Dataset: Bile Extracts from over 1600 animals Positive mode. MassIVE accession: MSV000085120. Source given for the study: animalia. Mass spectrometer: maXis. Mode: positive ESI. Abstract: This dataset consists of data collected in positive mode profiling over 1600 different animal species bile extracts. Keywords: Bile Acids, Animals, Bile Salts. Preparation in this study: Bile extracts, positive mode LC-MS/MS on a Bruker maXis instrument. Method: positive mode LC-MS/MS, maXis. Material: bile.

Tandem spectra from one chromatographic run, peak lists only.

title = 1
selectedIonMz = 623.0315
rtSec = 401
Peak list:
623.034,100;559.019,5;558.015,37;541.008,18;540.002,92;
478.966,6;477.991,37;475.996,26;457.980,5;455.984,26;
415.971,14;413.973,17;411.982,4;395.970,4;393.971,28;
391.957,4;373.967,4;354.936,3;353.948,6;352.953,4;
351.963,10;349.973,4;333.952,6;331.952,13;291.939,5;
290.932,5;290.008,5;289.944,11;288.933,3;287.950,6;
269.934,8;247.936,4;245.936,5;204.973,4;184.075,4;
125.993,6

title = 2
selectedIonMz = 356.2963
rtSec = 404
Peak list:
354.406,100;301.178,5;299.339,8;298.349,8;298.328,5;
298.279,5;223.131,5;184.079,6;150.066,9;149.042,6;
137.063,5;133.067,18;119.051,11;109.035,8

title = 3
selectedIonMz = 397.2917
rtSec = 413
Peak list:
397.288,100;395.340,6;395.238,6;351.281,5;332.225,8;
331.219,4;331.135,4;325.261,14;313.211,4;275.250,4;
222.953,4;213.067,4;95.015,4

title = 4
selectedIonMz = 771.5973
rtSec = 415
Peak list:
480.011,5;445.302,5;399.284,6;398.299,30;398.240,6;
397.290,100;397.233,18;351.196,5;184.074,14;158.967,8;
101.080,7

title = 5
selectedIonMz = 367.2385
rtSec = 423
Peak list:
367.234,100;365.267,18;365.077,4;268.985,4;268.153,4;
208.208,9;193.095,4;184.071,5;172.119,34;172.089,6;
162.049,4;156.141,30;116.056,20

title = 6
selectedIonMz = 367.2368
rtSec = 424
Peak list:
367.238,100;365.263,30;365.157,4;365.128,3;309.281,6;
268.174,4;184.076,16;174.137,3;172.116,37;157.143,4;
156.134,12;118.056,4;116.055,26

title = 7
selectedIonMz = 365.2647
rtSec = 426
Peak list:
365.261,100;363.306,5;348.244,5;208.209,13;184.076,13;
172.116,8;156.145,13;116.056,17;109.102,6

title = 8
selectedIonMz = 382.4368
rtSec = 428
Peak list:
382.434,100;341.172,4;277.234,5;130.157,6

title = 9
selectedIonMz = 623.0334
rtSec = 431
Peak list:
623.032,100;559.012,6;558.013,28;541.018,12;540.005,100;
496.004,3;478.985,6;477.987,40;476.001,24;457.989,5;
455.987,19;455.922,3;415.972,23;414.963,4;413.975,21;
395.961,5;393.967,27;374.957,3;373.963,6;354.956,4;
353.952,7;352.946,5;351.960,9;349.967,5;333.947,6;
331.952,16;329.963,5;311.943,7;291.938,7;290.922,5;
289.946,6;288.928,3;287.908,4;274.929,5;269.927,6;
265.942,3

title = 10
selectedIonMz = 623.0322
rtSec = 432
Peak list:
623.031,100;558.019,29;557.942,6;541.013,10;540.008,95;
539.881,5;496.004,6;478.981,5;477.988,31;476.995,4;
475.994,28;475.939,4;457.985,5;455.986,20;415.971,14;
415.927,3;413.975,15;411.980,3;395.967,4;393.969,22;
354.943,4;353.952,7;352.945,6;351.962,10;349.967,4;
331.954,13;329.945,4;311.954,5;309.949,4;291.940,4;
290.925,7;289.946,11;287.952,3;247.940,4;168.001,4;
125.999,5

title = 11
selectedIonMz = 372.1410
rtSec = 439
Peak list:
372.140,60;330.322,2;319.082,2;318.087,11;318.009,2;
317.084,17;317.043,4;316.080,100;315.969,2;315.709,2;
307.138,2;262.014,4;261.022,6;260.018,52;227.044,2;
221.075,2;212.985,2;206.164,2;192.148,3;192.116,2;
191.145,22;186.081,2;184.075,2;168.984,2;167.988,3;
166.987,10;166.951,3;165.982,2;149.095,4;149.069,2;
148.999,2;135.116,2;135.059,2;132.094,2;124.124,2;
121.108,3

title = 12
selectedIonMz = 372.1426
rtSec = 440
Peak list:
372.140,57;369.420,2;332.122,2;318.079,12;317.091,14;
316.081,100;315.890,2;262.019,4;261.018,9;260.158,2;
260.020,46;192.155,6;191.146,22;189.051,2;184.078,4;
184.025,2;181.083,2;167.992,3;166.987,12;165.979,3;
149.142,2;149.100,2;135.122,3;135.081,3;133.037,2;
130.151,2;121.067,3

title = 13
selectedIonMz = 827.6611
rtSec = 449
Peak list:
427.318,5;426.327,25;426.238,2;425.431,2;425.321,100;
425.209,6;352.855,3;249.131,2;226.961,5;216.922,2;
200.959,2;184.075,49

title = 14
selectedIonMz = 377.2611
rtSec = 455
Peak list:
377.258,100;375.263,6;359.241,4;333.222,4;322.293,3;
319.232,8;296.236,3;291.240,3;196.063,14;195.059,68;
184.085,4;178.052,6;177.051,39;163.040,3;150.041,5

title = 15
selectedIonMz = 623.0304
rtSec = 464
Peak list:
623.032,100;559.006,4;558.015,33;541.009,13;540.007,91;
478.977,9;477.983,44;475.991,25;457.974,5;455.986,23;
415.974,18;413.975,15;413.912,4;411.978,4;395.964,4;
394.982,4;393.969,34;393.894,5;391.979,5;353.946,6;
352.955,4;351.959,10;332.942,5;331.954,17;329.957,8;
311.913,4;309.949,4;292.930,5;291.934,5;289.948,10;
288.933,4;287.949,4;274.932,4;250.908,4;248.983,5;
125.994,5

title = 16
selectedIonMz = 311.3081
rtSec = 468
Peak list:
311.309,19;275.280,10;268.269,12;257.264,18;256.264,100;
256.212,8;254.236,8;242.254,9;212.195,8;198.184,8;
184.893,10;158.141,8;153.135,7;144.139,16;142.128,23;
135.118,7;133.086,8;130.121,13;125.101,8;114.093,20;
111.087,7;101.081,8

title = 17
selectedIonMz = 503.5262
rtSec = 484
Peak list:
503.531,100;501.517,9;501.488,11;500.474,8;500.421,5;
460.276,4;445.448,5;252.879,7;242.855,6;213.105,4;
184.892,8;146.160,5;130.969,5;111.089,4

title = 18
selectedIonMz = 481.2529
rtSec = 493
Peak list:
479.378,43;479.343,49;479.305,30;478.371,26;459.336,44;
459.286,26;455.305,23;443.312,23;442.311,41;442.288,29;
441.314,82;439.300,34;437.290,24;433.347,21;415.276,79;
414.276,46;413.270,100;318.287,21;302.140,29;301.147,62;
301.112,25;283.253,21;256.298,21;184.075,29;148.934,23;
135.007,20

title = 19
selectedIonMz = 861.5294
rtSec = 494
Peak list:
564.749,3;488.890,4;474.390,3;474.239,4;473.344,4;
473.244,10;472.352,6;472.247,22;471.353,4;471.241,100;
471.157,8;470.210,4;467.346,5;467.243,3;415.280,4;
415.245,4;414.259,11;413.262,36;413.184,3;410.292,4;
320.861,4;301.138,8;301.093,4;270.976,5;240.167,4;
226.950,7;185.077,5;184.072,21;184.038,7;158.963,4

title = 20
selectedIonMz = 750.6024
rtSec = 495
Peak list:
570.518,2;454.294,1;442.322,1;441.313,2;439.306,3;
437.276,1;415.270,5;414.269,26;413.265,100;413.174,4;
360.325,3;312.329,1;302.147,2;301.146,13;216.923,1;
189.016,3;184.069,3;171.008,1

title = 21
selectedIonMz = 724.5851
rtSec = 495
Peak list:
454.289,1;415.272,4;414.268,25;413.264,100;334.306,3;
302.143,2;301.141,14;189.017,3

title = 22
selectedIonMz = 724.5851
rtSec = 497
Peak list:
454.295,2;415.273,3;414.268,26;413.265,100;334.313,2;
302.146,3;301.141,15;189.017,2;171.006,1

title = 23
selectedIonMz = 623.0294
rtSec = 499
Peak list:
623.027,100;558.009,29;541.002,15;540.004,86;478.973,6;
477.985,39;475.991,20;457.983,6;456.985,5;455.987,12;
455.926,6;415.976,15;415.935,6;413.966,13;395.951,5;
393.971,29;373.961,8;353.956,8;353.939,6;351.956,12;
349.960,5;349.935,5;333.950,5;331.948,17;329.956,5;
313.317,7;312.321,30;311.946,5;309.949,7;289.940,9;
287.949,5;267.949,6;247.935,7;245.941,6;216.919,6;
212.910,5

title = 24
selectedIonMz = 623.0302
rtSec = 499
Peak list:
623.028,98;620.544,10;558.021,35;541.005,17;540.005,100;
478.979,11;477.987,47;475.990,28;456.972,7;455.983,17;
416.952,8;415.970,15;413.978,27;395.974,8;393.969,24;
391.978,7;353.940,8;352.939,6;351.959,13;333.947,6;
331.948,10;312.326,34;311.948,8;309.947,7;291.939,10;
290.928,8;289.945,12;287.941,6;269.934,8;265.949,6;
248.985,6;247.933,8;245.939,7;226.949,10;204.968,7;
126.000,6

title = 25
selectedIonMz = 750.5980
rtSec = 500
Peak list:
694.513,6;570.524,5;513.846,2;441.314,3;437.275,3;
437.196,4;420.788,2;415.257,3;414.348,2;414.271,26;
414.194,2;414.157,2;413.263,100;378.890,2;360.316,2;
341.363,2;301.141,14;289.184,2;261.917,2;250.225,2;
245.211,2;226.939,3;216.924,5;208.051,2;190.017,2;
189.015,6;185.076,3;184.893,3;184.077,8;175.037,2;
171.022,2;158.965,3;135.004,2;120.971,3

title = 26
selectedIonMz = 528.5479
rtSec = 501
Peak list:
528.547,100;526.506,3;473.491,2;472.488,5;472.457,2;
343.961,2;337.181,2;281.269,2;254.855,2;253.991,2;
241.178,2;200.958,2;184.887,2;177.053,2;173.034,2;
158.965,2;143.083,2;142.939,2;140.067,3;134.999,2;
125.100,2

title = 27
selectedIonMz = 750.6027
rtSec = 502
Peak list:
725.607,4;694.513,5;677.378,4;571.513,8;570.509,8;
509.284,4;495.582,5;471.330,6;442.289,5;441.308,6;
439.285,6;437.287,4;436.340,5;432.294,4;427.279,5;
415.284,7;414.264,14;414.207,7;413.261,100;371.274,4;
352.897,8;334.306,5;301.138,12;284.920,6;244.978,6;
226.941,5;226.117,5;200.957,6;200.925,6;189.015,5;
184.073,26;135.003,6

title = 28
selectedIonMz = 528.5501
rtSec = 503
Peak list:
528.549,100;526.537,2;489.316,2;488.339,2;473.471,5;
472.470,2;385.336,2;385.301,2;322.914,2;318.252,2;
211.105,2;203.089,2;200.956,5;190.925,2;184.890,2;
178.090,2;158.966,4

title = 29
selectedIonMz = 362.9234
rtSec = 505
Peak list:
184.895,36;175.137,22;158.963,100;109.101,29

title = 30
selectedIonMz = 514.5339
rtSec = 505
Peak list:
514.532,100;512.372,5;475.291,5;473.303,5;457.319,4;
373.232,4;283.269,8;260.851,4;256.269,6;252.881,6;
201.138,5;184.958,4;184.892,4;176.066,4;175.008,4;
139.118,4;135.001,4;109.085,4

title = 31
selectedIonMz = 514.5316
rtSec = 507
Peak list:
514.534,100;512.377,5;511.511,4;498.378,3;475.293,4;
425.312,4;343.824,3;283.235,4;256.275,7;256.229,3;
252.884,4;242.852,7;194.916,4;185.897,4;184.893,9;
105.038,4

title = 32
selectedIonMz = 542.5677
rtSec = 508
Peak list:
542.562,100;540.558,8;539.416,9;505.495,5;501.309,8;
472.482,7;472.450,7;346.112,5;313.302,5;294.868,6;
255.236,5;252.878,5;226.868,6;201.952,11;200.950,40;
192.068,5;156.148,5;135.002,16;124.087,5

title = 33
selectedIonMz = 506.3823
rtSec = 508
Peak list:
503.377,51;483.304,43;467.328,70;465.332,67;465.299,78;
463.304,65;315.145,56;268.306,100;222.107,92;185.893,81;
170.026,57;168.001,44;165.098,43;162.058,47;160.016,51;
128.954,46

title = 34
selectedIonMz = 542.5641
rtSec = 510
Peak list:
542.564,100;540.537,5;503.342,4;473.292,4;472.493,9;
459.460,5;458.477,5;408.053,4;320.861,4;256.250,4;
252.876,5;200.954,43;200.876,4;135.008,5

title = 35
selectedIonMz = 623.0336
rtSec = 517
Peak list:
623.029,66;621.471,6;558.002,20;541.012,16;540.007,100;
539.926,7;479.008,5;477.988,41;477.927,6;475.994,25;
475.841,5;456.993,4;455.986,17;416.963,9;415.972,17;
413.969,12;411.968,5;395.961,6;393.967,19;393.904,4;
391.969,7;373.961,8;352.946,6;351.959,7;349.954,5;
333.952,11;331.947,11;311.951,4;291.940,6;290.903,4;
287.955,7;269.915,6;227.958,4;226.952,10;216.921,4;
204.972,4

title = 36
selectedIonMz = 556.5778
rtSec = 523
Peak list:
556.577,100;554.486,1;554.282,1;553.980,1;553.363,1;
517.347,1;501.521,1;500.519,3;488.485,1;472.483,2;
296.909,1;226.953,1;226.935,1;216.923,3;182.875,1;
159.100,1;158.965,1;148.992,1;124.087,1

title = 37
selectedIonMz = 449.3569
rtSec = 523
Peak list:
449.357,100;447.349,7;447.288,6;446.363,4;407.339,4;
404.240,4;335.107,4;309.153,5;282.280,4;268.305,4;
243.210,4;211.150,4;187.151,4;184.892,9;182.155,4;
177.002,4;167.036,4;149.025,7

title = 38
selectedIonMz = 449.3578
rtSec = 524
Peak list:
449.360,100;447.371,6;447.302,3;335.237,2;309.201,4;
272.967,2;256.263,2;242.829,2;190.059,2;184.891,3;
181.086,5;176.066,2;149.025,10;145.104,2;144.077,2

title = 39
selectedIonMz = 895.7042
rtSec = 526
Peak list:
556.885,2;533.279,1;473.378,1;471.350,3;470.328,20;
469.329,59;469.242,2;469.198,2;468.326,1;467.326,2;
465.312,2;454.302,2;451.359,4;451.288,2;450.363,29;
450.281,2;450.240,2;449.359,100;449.220,2;447.399,3;
447.348,2;420.787,2;362.915,2;362.887,2;352.887,3;
329.178,2;326.887,1;284.810,2;226.953,7;216.925,4;
200.957,3;184.898,1;184.034,1;143.170,1;140.063,1;
132.989,1

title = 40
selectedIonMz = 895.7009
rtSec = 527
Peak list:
646.498,3;559.851,3;471.329,7;470.333,30;469.325,68;
469.212,4;467.316,3;451.360,4;450.365,36;449.355,100;
449.268,3;447.334,4;445.341,3;422.901,4;422.877,4;
378.925,5;329.167,4;226.954,8;216.926,5;216.900,4;
200.955,8;158.963,4
